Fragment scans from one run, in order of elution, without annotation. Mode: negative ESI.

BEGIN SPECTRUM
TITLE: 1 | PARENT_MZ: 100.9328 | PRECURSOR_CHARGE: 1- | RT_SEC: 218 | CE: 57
mass:99.9249 ab:1000,
mass:100.9257 ab:50,
mass:100.9329 ab:146,
mass:100.9515 ab:26
END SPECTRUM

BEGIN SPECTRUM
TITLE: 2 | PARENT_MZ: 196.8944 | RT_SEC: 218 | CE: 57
mass:63.0373 ab:74,
mass:78.9582 ab:1000,
mass:99.9251 ab:90,
mass:105.8938 ab:76,
mass:126.8793 ab:76,
mass:152.9038 ab:321,
mass:196.8945 ab:810
END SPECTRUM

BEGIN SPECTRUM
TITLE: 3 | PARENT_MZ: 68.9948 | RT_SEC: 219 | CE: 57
mass:61.2645 ab:61,
mass:68.9949 ab:1000
END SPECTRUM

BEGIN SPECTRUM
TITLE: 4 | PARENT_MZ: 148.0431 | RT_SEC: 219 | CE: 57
mass:50.9906 ab:855,
mass:53.0376 ab:856,
mass:56.9534 ab:742,
mass:60.9408 ab:736,
mass:65.9144 ab:774,
mass:66.0946 ab:971,
mass:66.9173 ab:822,
mass:79.1085 ab:1000,
mass:80.9458 ab:851,
mass:86.9129 ab:958,
mass:88.9606 ab:896,
mass:89.0069 ab:937,
mass:90.0742 ab:963,
mass:95.9258 ab:846,
mass:99.9249 ab:958,
mass:111.1432 ab:962,
mass:116.0013 ab:920,
mass:120.9224 ab:821,
mass:120.9752 ab:878,
mass:132.8496 ab:784,
mass:136.9446 ab:849,
mass:145.0990 ab:778
END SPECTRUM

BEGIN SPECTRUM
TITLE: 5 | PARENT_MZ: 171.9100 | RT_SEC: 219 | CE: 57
mass:83.8770 ab:61,
mass:97.0492 ab:68,
mass:99.9249 ab:1000,
mass:115.9197 ab:97,
mass:151.1454 ab:61,
mass:171.9104 ab:156
END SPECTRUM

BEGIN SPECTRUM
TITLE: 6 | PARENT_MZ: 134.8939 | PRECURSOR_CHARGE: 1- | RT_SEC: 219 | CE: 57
mass:56.9775 ab:54,
mass:99.9251 ab:242,
mass:134.8939 ab:1000
END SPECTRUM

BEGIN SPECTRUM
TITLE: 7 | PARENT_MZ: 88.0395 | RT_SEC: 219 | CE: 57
mass:88.0394 ab:1000
END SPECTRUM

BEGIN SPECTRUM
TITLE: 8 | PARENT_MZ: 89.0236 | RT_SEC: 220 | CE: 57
mass:53.9759 ab:299,
mass:62.0798 ab:273,
mass:89.0232 ab:1000
END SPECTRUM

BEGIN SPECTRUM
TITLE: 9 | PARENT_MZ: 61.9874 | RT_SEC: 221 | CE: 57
mass:53.2338 ab:15,
mass:58.0523 ab:17,
mass:61.9874 ab:1000
END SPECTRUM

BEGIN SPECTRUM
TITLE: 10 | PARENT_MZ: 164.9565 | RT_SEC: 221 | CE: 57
mass:68.7083 ab:80,
mass:73.6412 ab:89,
mass:78.9581 ab:896,
mass:94.4077 ab:93,
mass:96.9687 ab:1000,
mass:126.8129 ab:92,
mass:148.0479 ab:112,
mass:154.5681 ab:81
END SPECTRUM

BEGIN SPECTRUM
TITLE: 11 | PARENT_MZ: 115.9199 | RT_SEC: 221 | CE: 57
mass:99.9249 ab:770,
mass:115.9199 ab:1000
END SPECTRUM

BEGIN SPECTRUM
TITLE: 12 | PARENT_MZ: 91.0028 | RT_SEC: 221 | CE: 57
mass:58.0380 ab:829,
mass:71.6841 ab:1000
END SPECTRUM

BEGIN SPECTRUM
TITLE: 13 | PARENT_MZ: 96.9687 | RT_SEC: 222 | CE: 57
mass:78.9581 ab:1000,
mass:79.9565 ab:33,
mass:96.9687 ab:108
END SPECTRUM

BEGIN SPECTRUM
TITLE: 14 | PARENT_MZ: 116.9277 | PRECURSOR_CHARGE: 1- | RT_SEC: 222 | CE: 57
mass:73.0285 ab:19,
mass:99.9249 ab:768,
mass:100.9248 ab:18,
mass:104.0436 ab:11,
mass:114.0563 ab:11,
mass:116.9277 ab:1000
END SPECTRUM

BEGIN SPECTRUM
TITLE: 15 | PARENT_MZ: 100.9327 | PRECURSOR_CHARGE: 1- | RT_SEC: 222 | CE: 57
mass:56.8452 ab:394,
mass:63.3345 ab:461,
mass:72.6461 ab:421,
mass:100.9327 ab:1000
END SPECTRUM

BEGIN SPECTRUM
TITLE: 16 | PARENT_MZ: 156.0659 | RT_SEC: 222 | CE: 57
mass:56.3591 ab:361,
mass:65.5709 ab:338,
mass:82.7762 ab:384,
mass:104.9349 ab:337,
mass:125.3541 ab:333,
mass:156.0659 ab:1000
END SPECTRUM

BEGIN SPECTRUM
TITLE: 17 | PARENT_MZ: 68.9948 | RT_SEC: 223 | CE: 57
mass:68.9949 ab:1000
END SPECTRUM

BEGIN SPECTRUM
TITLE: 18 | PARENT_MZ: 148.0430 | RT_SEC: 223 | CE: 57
mass:61.1340 ab:1000,
mass:103.3795 ab:849,
mass:118.4650 ab:933
END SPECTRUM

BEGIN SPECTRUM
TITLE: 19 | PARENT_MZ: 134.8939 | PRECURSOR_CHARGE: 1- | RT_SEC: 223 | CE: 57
mass:99.9249 ab:234,
mass:134.8938 ab:1000
END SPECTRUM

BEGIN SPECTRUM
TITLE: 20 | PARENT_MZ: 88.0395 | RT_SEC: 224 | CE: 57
mass:55.6709 ab:332,
mass:55.9420 ab:309,
mass:88.0396 ab:1000
END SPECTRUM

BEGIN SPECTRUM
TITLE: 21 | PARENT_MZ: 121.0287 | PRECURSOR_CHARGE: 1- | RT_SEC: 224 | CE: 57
mass:56.1619 ab:142,
mass:71.9060 ab:164,
mass:86.6079 ab:145,
mass:105.3578 ab:161,
mass:121.0288 ab:1000
END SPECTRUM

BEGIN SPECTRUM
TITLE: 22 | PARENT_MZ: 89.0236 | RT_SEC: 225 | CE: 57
mass:69.7211 ab:348,
mass:73.7099 ab:367,
mass:89.0238 ab:1000
END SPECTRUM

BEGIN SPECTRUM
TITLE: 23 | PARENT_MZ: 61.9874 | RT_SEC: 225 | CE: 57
mass:61.9874 ab:1000
END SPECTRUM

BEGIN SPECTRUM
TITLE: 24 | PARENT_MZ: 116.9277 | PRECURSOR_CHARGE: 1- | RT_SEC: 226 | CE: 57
mass:73.0285 ab:20,
mass:99.9249 ab:736,
mass:99.9458 ab:18,
mass:100.9251 ab:15,
mass:104.9371 ab:11,
mass:116.9277 ab:1000
END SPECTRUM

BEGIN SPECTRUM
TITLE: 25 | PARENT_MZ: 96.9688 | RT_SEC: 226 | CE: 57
mass:60.9582 ab:15,
mass:71.8959 ab:15,
mass:78.9582 ab:1000,
mass:79.9565 ab:28,
mass:96.9684 ab:83
END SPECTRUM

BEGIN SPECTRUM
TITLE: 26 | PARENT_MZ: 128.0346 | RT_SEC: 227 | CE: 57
mass:54.7270 ab:96,
mass:128.0343 ab:1000
END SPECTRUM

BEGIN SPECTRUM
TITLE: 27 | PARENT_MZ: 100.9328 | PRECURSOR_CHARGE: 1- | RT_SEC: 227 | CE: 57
mass:86.8806 ab:401,
mass:100.9324 ab:1000
END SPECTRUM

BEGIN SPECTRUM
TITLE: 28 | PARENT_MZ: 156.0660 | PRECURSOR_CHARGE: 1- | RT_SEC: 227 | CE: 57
mass:57.3837 ab:744,
mass:73.3311 ab:827,
mass:73.5545 ab:835,
mass:156.0655 ab:1000
END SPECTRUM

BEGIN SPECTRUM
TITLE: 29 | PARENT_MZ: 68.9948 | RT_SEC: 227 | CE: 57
mass:62.2566 ab:60,
mass:68.9948 ab:1000
END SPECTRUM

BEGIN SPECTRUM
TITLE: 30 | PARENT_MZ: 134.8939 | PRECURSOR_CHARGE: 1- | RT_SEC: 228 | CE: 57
mass:85.9617 ab:74,
mass:99.9246 ab:209,
mass:134.8941 ab:1000
END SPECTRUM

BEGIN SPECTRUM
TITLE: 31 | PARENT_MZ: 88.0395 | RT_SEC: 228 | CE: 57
mass:63.3717 ab:565,
mass:88.0395 ab:1000
END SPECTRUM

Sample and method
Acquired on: Thermo Q Exactive HF hybrid Orbitrap
Run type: medium control
Treatment: Diazepam
Medium: Brain Heart Infusion
Dose: 20 µM
Material: bacterial growth medium
Sample: sample source: bacterial growth media
Data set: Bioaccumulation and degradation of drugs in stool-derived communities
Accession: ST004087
